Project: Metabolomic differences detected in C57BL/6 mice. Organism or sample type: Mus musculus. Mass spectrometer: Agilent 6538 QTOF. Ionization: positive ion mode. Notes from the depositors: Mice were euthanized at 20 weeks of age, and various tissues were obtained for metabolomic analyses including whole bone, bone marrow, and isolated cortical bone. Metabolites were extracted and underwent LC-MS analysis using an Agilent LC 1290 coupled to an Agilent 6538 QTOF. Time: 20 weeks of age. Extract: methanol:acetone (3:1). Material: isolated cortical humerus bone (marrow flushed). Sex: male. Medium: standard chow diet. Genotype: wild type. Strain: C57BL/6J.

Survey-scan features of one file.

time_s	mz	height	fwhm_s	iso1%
1082	248.893	1.5e3	14	-
1082	178.903	1.4e3	11	-
1083	138.101	2.7e3	11	-
1083	158.972	2.6e3	35	-
1083	204.889	1.8e3	23	-
1083	1521.952	1.5e3	270	-
1085	107.006	2.8e3	211	-
1086	214.915	4.2e3	199	-
1088	149.042	1.4e3	18	-
1092	1543.939	1.3e3	69	-
1093	126.124	2.5e3	7	-
1094	168.933	3.5e3	139	-
1094	193.928	1.8e3	14	-
1094	149.905	1.3e3	14	-
1096	136.996	6.3e3	8	-
1096	224.909	1.3e3	29	-
1097	194.932	9.9e3	407	-
1097	100.953	7.5e3	46	-
1097	130.155	1.6e3	67	-
1097	105.008	1.6e3	16	-
1098	100.928	5.5e3	10	-
1102	245.095	1.4e3	40	-
1105	138.097	2.6e3	12	-
1107	175.915	2.7e3	106	-
1107	305.148	1.8e3	20	-
1107	243.936	1.7e3	37	-
1107	204.884	1.6e3	7	-
1108	120.968	8.2e3	54	-
1108	161.981	1.7e3	20	-
1108	108.077	1.7e3	19	-
1109	285.276	2.5e3	41	-
1109	143.995	1.9e3	40	-
1109	209.978	1.4e3	33	-
1111	353.263	2.6e3	128	-
1111	126.957	1.8e3	14	-
1111	137.106	1.5e3	19	-
1112	168.951	2.6e3	26	-
1112	178.903	1.6e3	30	-
1112	266.954	1.3e3	48	-
1115	191.938	1.6e3	25	-
1116	141.953	9.4e3	38	-
1116	134.891	2.7e3	33	-
1116	276.886	1.4e3	14	-
1117	136.927	6.6e3	30	-
1117	217.103	4.1e3	29	16
1119	138.101	2.1e3	20	-
1120	140.956	8.8e3	278	-
1120	226.948	1.9e3	20	-
1120	193.928	1.7e3	25	-
1120	420.832	1.3e3	5	-
1122	110.067	1.9e3	128	-
1122	149.901	1.8e3	19	-
1122	149.042	1.8e3	18	-
1122	250.174	1.2e3	49	-
1123	138.994	3.0e3	170	-
1123	111.940	2.7e3	22	-
1123	301.134	2.0e3	247	-
1123	105.008	1.6e3	12	-
1124	137.962	4.0e3	104	-
1124	285.271	2.4e3	8	-
1124	217.857	1.5e3	33	-
1126	172.856	2.0e3	45	-
1128	115.956	9.3e3	215	-
1128	110.941	5.8e3	165	-
1128	114.955	4.9e3	166	-
1128	121.968	1.6e3	56	-
1128	215.119	1.4e3	8	-
1128	146.077	1.4e3	26	-
1130	133.924	3.9e3	168	-
1130	111.943	2.4e3	8	-
1130	150.933	2.1e3	15	-
1131	231.905	1.5e3	10	-
1132	230.884	5.0e3	176	-
1132	208.906	2.4e3	106	-
1132	150.912	1.8e3	14	-
1135	202.868	1.3e3	34	-
1137	107.947	8.2e3	196	-
1137	128.948	3.5e3	95	-
1137	158.972	3.3e3	72	-
1137	138.097	2.2e3	22	-
1137	112.046	1.5e3	27	-
1138	142.974	3.7e3	131	-
1138	201.883	2.6e3	45	-
1138	172.861	1.5e3	8	-
1138	210.906	1.4e3	31	-
1138	215.119	1.4e3	7	-
1138	231.249	1.4e3	91	-
1141	141.957	9.8e3	10	-
1141	147.028	3.2e3	264	-
1141	139.959	1.4e3	30	-
1142	168.951	3.0e3	29	-
1142	102.053	2.4e3	196	-
1143	181.981	5.9e3	289	-
1143	246.857	3.2e3	109	-
1143	126.965	1.7e3	11	-
1143	149.905	1.5e3	15	-
1145	217.097	4.5e3	48	-
1147	192.937	4.7e3	226	-
1147	166.936	4.5e3	199	-
1147	226.948	2.1e3	15	-
1149	132.899	3.2e3	174	-
1149	138.101	1.9e3	12	-
1149	231.900	1.3e3	27	-
1150	116.973	5.0e3	119	-
1150	134.940	2.3e3	12	-
1152	120.968	7.9e3	25	-
1152	150.912	2.2e3	12	-
1153	214.910	3.3e3	11	-
1153	111.943	2.9e3	15	-
1153	193.923	2.3e3	20	-
1153	204.884	1.5e3	22	-
1154	285.276	2.9e3	10	-
1154	178.024	2.0e3	131	-
1156	1559.909	1.5e3	285	-
1156	143.995	1.3e3	11	-
1157	285.271	2.7e3	11	-
1157	162.903	1.4e3	15	-
1158	195.909	3.1e3	64	-
1158	137.106	1.5e3	34	-
1160	120.964	8.2e3	10	-
1160	123.962	7.9e3	195	-
1160	172.856	2.2e3	23	-
1160	125.984	2.1e3	30	-
1160	220.932	1.8e3	18	-
1160	128.069	1.6e3	44	-
1160	159.965	1.3e3	37	-
1161	266.954	1.3e3	41	-
1162	149.905	2.3e3	31	-
1162	305.239	1.3e3	11	-
1164	209.978	1.6e3	34	-
1168	100.953	8.2e3	18	-
1168	270.912	1.6e3	72	-
1168	204.884	1.4e3	59	-
1169	138.097	2.8e3	22	-
1169	193.928	2.3e3	20	-
1169	121.968	1.7e3	65	-
1171	217.103	4.0e3	15	-
1171	110.056	1.4e3	25	-
1172	243.936	1.3e3	60	-
1173	143.995	1.5e3	12	-
1175	198.909	1.6e3	18	-
1175	205.905	1.3e3	14	-
1176	102.937	4.5e3	142	-
1176	152.901	2.5e3	142	-
1177	128.069	1.4e3	15	-
1179	285.276	2.4e3	64	-
1179	138.101	1.6e3	8	-
1183	136.927	7.4e3	124	-
1183	217.097	3.7e3	12	-
1183	240.953	1.5e3	15	-
1183	393.212	1.4e3	34	-
1184	231.905	2.2e3	11	-
1186	220.870	1.3e3	11	-
1187	134.891	2.7e3	25	-
1187	168.951	2.5e3	30	-
1187	215.083	1.6e3	18	-
1188	1243.958	2.7e3	215	-
1188	305.148	1.6e3	14	-
1190	195.909	3.3e3	56	-
1190	137.962	2.9e3	76	-
1190	297.164	1.7e3	117	-
1190	143.995	1.4e3	8	-
1191	138.101	2.3e3	14	-
1191	198.909	1.6e3	14	-
1192	164.992	2.7e3	136	-
1195	111.943	2.1e3	15	-
1195	172.856	1.6e3	27	-
1196	105.068	1.3e3	20	-
1198	174.947	1.5e3	41	-
1199	126.124	1.7e3	75	-
1199	144.990	1.3e3	26	-
1201	414.266	1.3e3	20	-
1202	111.940	2.1e3	16	-
1205	120.964	6.5e3	31	-
1205	161.977	2.0e3	178	-
1205	138.097	1.7e3	33	-
1206	158.976	3.3e3	19	-
1207	217.103	3.5e3	10	23
1207	156.887	2.3e3	69	-
1209	150.123	1.3e3	22	-
1209	369.345	1.3e3	87	-
1209	267.261	1.2e3	48	-
1210	116.928	3.6e3	14	-
1210	240.953	2.0e3	25	-
1210	245.095	1.9e3	22	-
1211	191.938	1.9e3	61	-
1213	150.912	2.1e3	29	-
1214	158.972	2.9e3	19	-
1214	149.901	1.6e3	42	-
1214	130.155	1.3e3	35	-
1216	141.957	6.8e3	10	-
1216	209.978	1.9e3	11	-
1217	136.057	4.2e3	94	-
1218	116.973	3.7e3	15	-
1220	141.953	7.0e3	38	-
1220	1221.976	2.3e3	304	-
1220	239.234	1.3e3	35	-
1221	217.097	3.7e3	15	-
1221	134.887	2.2e3	15	-
1221	277.210	1.3e3	35	-
